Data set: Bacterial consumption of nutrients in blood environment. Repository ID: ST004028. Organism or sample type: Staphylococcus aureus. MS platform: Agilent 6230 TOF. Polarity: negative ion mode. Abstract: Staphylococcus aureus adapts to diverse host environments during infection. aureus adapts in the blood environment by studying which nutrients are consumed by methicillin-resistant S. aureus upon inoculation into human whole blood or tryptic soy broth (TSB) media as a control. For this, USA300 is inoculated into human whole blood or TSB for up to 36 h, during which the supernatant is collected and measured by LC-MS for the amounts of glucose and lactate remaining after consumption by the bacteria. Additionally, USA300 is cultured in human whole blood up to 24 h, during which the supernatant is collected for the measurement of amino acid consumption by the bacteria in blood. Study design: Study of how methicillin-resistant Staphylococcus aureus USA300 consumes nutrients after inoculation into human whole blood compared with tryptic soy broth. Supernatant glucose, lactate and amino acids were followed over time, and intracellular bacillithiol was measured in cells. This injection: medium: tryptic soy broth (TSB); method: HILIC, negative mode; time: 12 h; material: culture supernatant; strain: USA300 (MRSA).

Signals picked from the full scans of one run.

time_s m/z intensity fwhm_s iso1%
802 134.891 3.1e4 159 -
802 298.922 7.6e3 17 -
803 274.949 1.9e4 104 -
803 210.963 1.8e4 25 -
803 308.941 1.8e4 50 -
803 296.974 1.2e4 17 -
803 198.943 1.0e4 33 -
803 232.933 7.1e3 34 -
803 154.911 6.9e3 22 -
805 314.927 8.9e3 36 -
805 985.461 7.8e3 14 92
805 222.904 7.1e3 33 -
806 296.905 1.3e4 28 -
806 186.917 6.4e3 36 -
807 90.141 1.1e4 7 -
810 1050.982 8.2e3 13 109
810 1021.650 7.7e3 16 -
812 215.870 8.6e3 155 -
813 217.865 5.9e3 48 -
815 265.851 1.2e4 153 -
819 198.947 5.3e3 11 -
821 163.895 1.0e4 148 -
821 174.979 7.8e3 25 -
821 154.909 7.2e3 12 -
823 256.821 1.3e4 140 -
825 160.912 2.5e4 38 -
825 218.960 9.0e3 38 -
825 154.902 6.5e3 9 -
826 374.923 1.5e4 152 -
826 222.899 6.5e3 16 -
827 208.932 2.9e4 16 -
830 258.818 1.3e4 140 -
832 155.866 8.7e3 139 -
832 414.980 5.3e3 29 -
833 239.827 1.3e4 142 -
834 167.835 1.0e4 123 -
834 261.813 7.6e3 140 -
835 296.977 1.2e4 120 -
837 254.942 5.4e3 19 -
837 346.893 5.2e3 13 -
838 112.937 1.3e4 40 -
839 153.867 1.2e4 140 -
839 174.979 8.7e3 37 -
839 154.902 6.9e3 8 -
840 209.833 1.7e4 142 -
840 298.049 5.5e3 190 -
841 165.837 5.3e3 129 -
844 301.834 6.5e3 140 -
846 222.895 5.5e3 26 -
847 230.948 1.1e4 9 -
847 252.981 7.7e3 122 -
848 154.897 6.0e3 4 -
856 154.900 6.6e3 16 -
856 332.924 5.9e3 83 -
858 203.844 5.8e3 61 -
860 254.944 5.1e3 7 -
862 230.900 7.1e3 38 -
862 298.907 6.2e3 10 -
864 174.980 9.4e3 12 -
865 260.816 5.2e3 115 -
867 137.006 6.3e3 100 -
868 253.827 1.0e4 140 -
868 357.024 7.4e3 30 -
869 296.908 1.3e4 116 -
870 154.895 6.3e3 6 -
871 298.910 7.2e3 66 -
873 116.928 1.0e4 141 -
874 213.879 8.9e3 114 -
874 364.898 5.3e3 22 -
875 174.982 9.1e3 7 -
878 222.891 5.2e3 28 -
879 298.904 6.3e3 9 -
881 1021.623 8.0e3 16 -
882 157.864 5.6e3 140 -
882 269.130 5.6e3 37 -
882 124.991 5.2e3 17 -
883 357.027 6.5e3 5 -
886 90.146 1.0e4 10 -
888 111.873 8.1e3 25 -
889 174.980 9.4e3 32 -
889 156.014 5.6e3 113 -
891 357.023 5.5e3 9 -
894 90.138 1.1e4 7 -
894 63.984 8.8e3 185 -
896 1021.647 7.8e3 11 -
897 357.016 5.9e3 5 -
898 135.970 2.8e4 147 -
901 173.830 5.7e3 117 -
903 357.919 5.3e3 123 -
905 298.907 6.2e3 36 -
906 340.926 9.5e3 132 -
906 154.895 7.1e3 19 -
907 230.954 9.1e3 9 -
907 357.024 5.8e3 10 -
907 157.866 5.6e3 7 -
909 203.844 5.3e3 64 -
910 111.876 7.6e3 6 -
912 174.828 2.1e4 121 -
913 230.901 7.4e3 21 -
913 168.952 5.8e3 27 -
914 308.937 8.1e3 73 -
914 63.983 7.9e3 7 -
914 174.977 7.6e3 11 -
917 240.854 1.5e4 120 -
918 172.830 4.3e4 120 -
919 269.130 5.9e3 35 -
920 424.904 6.8e3 105 -
920 1022.781 5.3e3 19 -
921 160.911 2.9e4 88 -
921 164.937 1.1e4 18 -
921 414.973 6.0e3 62 -
921 212.847 5.4e3 9 -
923 317.830 1.9e4 123 20
923 174.980 9.3e3 17 -
923 111.873 8.2e3 14 -
923 1021.655 7.4e3 13 -
923 168.947 5.5e3 23 -
924 199.804 2.5e4 139 -
924 161.843 1.5e4 139 -
924 171.831 1.1e4 125 -
924 299.837 9.6e3 138 -
925 364.897 5.2e3 7 -
926 158.845 3.1e4 139 -
926 315.832 2.5e4 136 15
926 238.858 2.3e4 121 -
926 169.833 1.4e4 121 -
927 195.810 4.0e4 139 -
927 175.980 1.9e4 124 -
927 346.890 6.2e3 142 -
927 201.801 6.0e3 139 -
928 319.828 5.6e3 121 -
928 408.909 5.5e3 133 -
929 187.860 3.4e4 114 -
929 189.857 2.1e4 114 -
929 358.927 1.8e4 148 19
929 166.832 1.7e4 124 -
929 357.016 6.0e3 20 -
930 168.835 3.9e4 118 -
930 176.826 6.5e3 119 -
932 90.145 1.1e4 10 -
932 236.964 9.3e3 80 -
936 154.901 8.0e3 17 -
938 129.975 1.4e4 13 -
938 154.971 7.2e3 33 -
938 153.974 6.7e3 10 -
938 235.031 6.5e3 66 -
938 222.889 6.1e3 19 -
938 286.026 5.8e3 12 -
939 57.976 1.6e4 19 -
939 153.973 6.3e3 15 -
939 357.030 6.3e3 9 -
939 198.959 5.2e3 11 -
940 112.937 1.2e4 19 -
940 238.930 1.1e4 512 -
940 204.969 6.7e3 82 -
940 357.133 5.4e3 26 -
941 164.941 1.4e4 37 -
941 90.141 1.1e4 21 -
941 103.974 7.7e3 24 -
941 288.860 7.4e3 274 -
944 357.023 6.8e3 26 -
945 210.963 3.9e4 383 -
945 348.929 5.4e3 11 -
946 111.875 8.3e3 12 -
947 168.948 6.5e3 61 -
950 296.905 1.1e4 83 -
957 374.920 8.8e3 85 -
957 342.933 7.8e3 108 -
958 346.892 5.7e3 21 -
959 162.909 2.3e4 26 -
959 256.822 6.8e3 222 -
959 258.819 6.3e3 158 -
960 314.924 8.1e3 133 -
960 298.906 5.7e3 61 -
960 174.976 5.3e3 11 -
962 408.906 5.4e3 109 -
964 111.875 8.8e3 25 -
967 253.828 5.5e3 241 -
968 154.894 8.6e3 9 -
971 162.909 2.3e4 8 -
974 164.937 1.2e4 31 -
974 299.837 5.9e3 229 -
974 194.935 5.6e3 74 -
979 90.144 1.1e4 11 -
984 1021.601 8.5e3 11 -
985 236.957 1.3e4 207 -
985 240.953 7.0e3 8 -
986 357.016 6.3e3 60 -
987 111.880 7.9e3 13 -
989 346.894 5.5e3 33 -
993 298.902 5.4e3 26 -
995 348.923 6.3e3 15 -
995 240.953 6.1e3 17 -
998 1021.639 7.9e3 20 -
1001 414.971 6.8e3 73 -
1008 348.926 6.9e3 11 -
1011 289.947 5.1e3 104 -
1012 280.832 5.3e3 55 -
1019 264.935 6.5e3 390 -
1019 211.934 6.4e3 9 -
1021 154.891 7.6e3 18 -
1021 212.842 5.2e3 6 -
1025 91.570 5.2e3 6 -
1026 222.882 5.1e3 27 -
1028 1037.989 6.6e3 26 -
1028 240.955 5.4e3 110 -
1029 280.936 5.4e3 141 -
1029 212.846 5.3e3 15 -
1031 296.906 8.6e3 17 -
1036 63.985 9.8e3 145 -
1036 1021.638 7.8e3 8 -
1036 357.011 6.6e3 54 -
1036 280.831 5.2e3 25 -
1037 111.871 8.1e3 23 -
1043 296.905 8.6e3 184 -
1044 91.572 6.0e3 11 -
1045 366.918 5.5e3 43 -
1049 185.862 6.2e3 107 -
1050 211.931 6.6e3 146 -
1051 154.893 7.7e3 11 -
1052 90.137 1.1e4 14 -
1059 141.867 6.3e3 206 -
1059 266.803 6.1e3 205 -
1064 222.879 5.3e3 36 -
1065 90.143 1.0e4 22 -
1065 239.832 8.8e3 8 -
1066 1021.634 8.2e3 30 -
1068 212.931 5.7e3 22 -
1068 242.851 5.6e3 174 -
1077 111.873 8.3e3 23 -
1077 212.843 5.5e3 24 -
1078 366.919 5.6e3 28 -
1081 90.139 1.1e4 9 -
1081 357.009 6.3e3 54 -
1085 172.860 1.1e4 131 -
1086 165.836 6.8e3 236 -
1086 235.031 5.2e3 150 -
1088 170.865 1.4e4 188 -
1088 212.842 5.4e3 121 -
1095 366.920 5.8e3 7 -
1100 211.931 6.0e3 45 -
1102 366.917 6.4e3 30 -
1102 314.926 5.5e3 162 -
1103 185.862 6.7e3 151 -
1104 280.832 5.7e3 28 -
1109 1021.651 7.5e3 8 -
1111 90.143 1.1e4 30 -
1112 111.876 7.8e3 20 -
1126 1021.623 8.0e3 15 -
1129 1037.999 7.0e3 132 -
1130 154.889 7.3e3 55 -
1137 174.980 5.4e3 13 -
1137 212.928 5.4e3 35 -
1144 222.875 5.4e3 49 -
1145 154.888 7.7e3 17 -
1147 357.007 6.0e3 20 -
1148 1021.637 8.1e3 8 -
1152 212.931 5.4e3 7 -
1156 366.922 6.5e3 7 -
1158 211.931 6.2e3 29 -
1162 1035.806 5.4e3 6 -
1169 366.919 6.9e3 64 -
1172 154.885 7.0e3 12 -
1172 185.860 5.2e3 14 -
1173 111.870 8.5e3 8 -
1174 1021.615 8.0e3 10 -
1178 268.901 5.1e3 54 -
1179 1022.789 5.3e3 8 -
1181 256.822 6.2e3 25 -
1181 268.898 5.1e3 21 -
1188 222.875 5.5e3 16 -
1191 211.932 6.6e3 56 -
1194 1021.649 8.5e3 13 -
1195 111.872 8.0e3 17 -
1195 1037.996 6.3e3 11 -
1196 366.922 7.3e3 10 -
1199 90.141 1.1e4 34 -
1200 256.822 5.2e3 91 -
1204 185.863 5.2e3 194 -
1206 174.980 5.3e3 31 -
1208 1037.993 6.3e3 7 -
1211 162.909 2.5e4 7 -
1211 90.146 1.0e4 30 -
1214 1021.634 7.8e3 8 -
1216 357.006 6.9e3 156 -
1217 63.986 8.9e3 124 -
1220 211.934 6.6e3 9 -
1221 346.896 5.3e3 50 -
1223 1022.787 5.5e3 7 -
1224 366.917 6.0e3 10 -
1229 111.872 8.1e3 17 -
1229 212.841 5.6e3 30 -
1234 170.865 1.2e4 37 -
1236 90.142 9.9e3 19 -
1241 346.902 5.3e3 23 -
1242 174.980 5.2e3 21 -
1243 154.887 8.3e3 116 -
1245 366.920 7.9e3 92 -
1254 296.907 7.3e3 13 -
1257 162.909 2.5e4 41 -
1258 489.022 5.2e3 26 -
1264 90.145 1.0e4 19 -
1264 346.903 5.3e3 15 -
1265 111.870 8.3e3 20 -
1265 296.899 7.8e3 6 -
1266 222.875 5.9e3 67 -
1267 1021.627 7.8e3 7 -
1273 1021.659 7.5e3 8 -
1273 1022.782 5.3e3 18 -
1278 174.978 5.6e3 21 -
1279 90.144 1.1e4 8 -
1280 212.842 5.6e3 38 -
1282 111.873 6.9e3 9 -
1284 289.946 6.3e3 124 -
1284 489.021 6.0e3 60 -
1293 346.904 5.6e3 23 -
1294 280.830 6.6e3 169 -
1295 174.982 6.6e3 29 -
1296 256.822 6.0e3 41 -
1299 212.929 6.5e3 88 -
1301 154.887 8.2e3 124 -
1305 90.143 1.1e4 28 -
1305 296.906 7.3e3 33 -
1308 222.874 5.6e3 12 -
1309 296.910 6.4e3 6 -
1314 211.934 6.9e3 17 -
1319 212.932 5.9e3 14 -
1325 111.875 8.0e3 12 -
1327 365.032 5.3e3 306 -
1330 346.899 5.1e3 25 -
1332 1037.992 6.7e3 24 -
1332 212.843 6.2e3 55 -
1337 357.009 5.6e3 5 -
1337 254.957 5.1e3 168 -
1339 296.908 6.4e3 14 -
1343 212.841 5.4e3 14 -
1346 210.965 3.6e4 78 -
1347 222.872 5.3e3 7 -
1348 346.903 5.9e3 8 -
1350 212.929 6.8e3 47 -
1353 174.980 5.5e3 18 -
1354 90.136 1.1e4 22 -
1357 296.903 7.5e3 18 -
1361 289.946 6.3e3 57 -
1365 1021.634 8.0e3 21 -
1366 90.141 1.1e4 21 -
1370 210.962 3.6e4 7 -
1370 212.842 6.1e3 47 -
1374 111.871 8.1e3 16 -
1376 296.903 7.1e3 20 -
1384 210.964 3.7e4 52 -
1384 212.929 7.0e3 44 -
1385 111.867 8.4e3 9 -
1390 1021.628 8.1e3 16 -
1391 357.005 6.6e3 76 -
1392 211.934 6.7e3 10 -
1393 1038.001 8.2e3 210 -
1398 90.143 1.0e4 13 -
1400 1022.792 5.2e3 6 -
1401 346.900 5.5e3 18 -
1404 222.874 5.7e3 33 -
1407 296.906 8.9e3 27 -
1411 289.947 6.1e3 62 -
1414 111.875 8.8e3 23 -
1415 111.872 8.5e3 10 -
1415 1037.995 6.6e3 19 -
1417 212.928 5.5e3 13 -
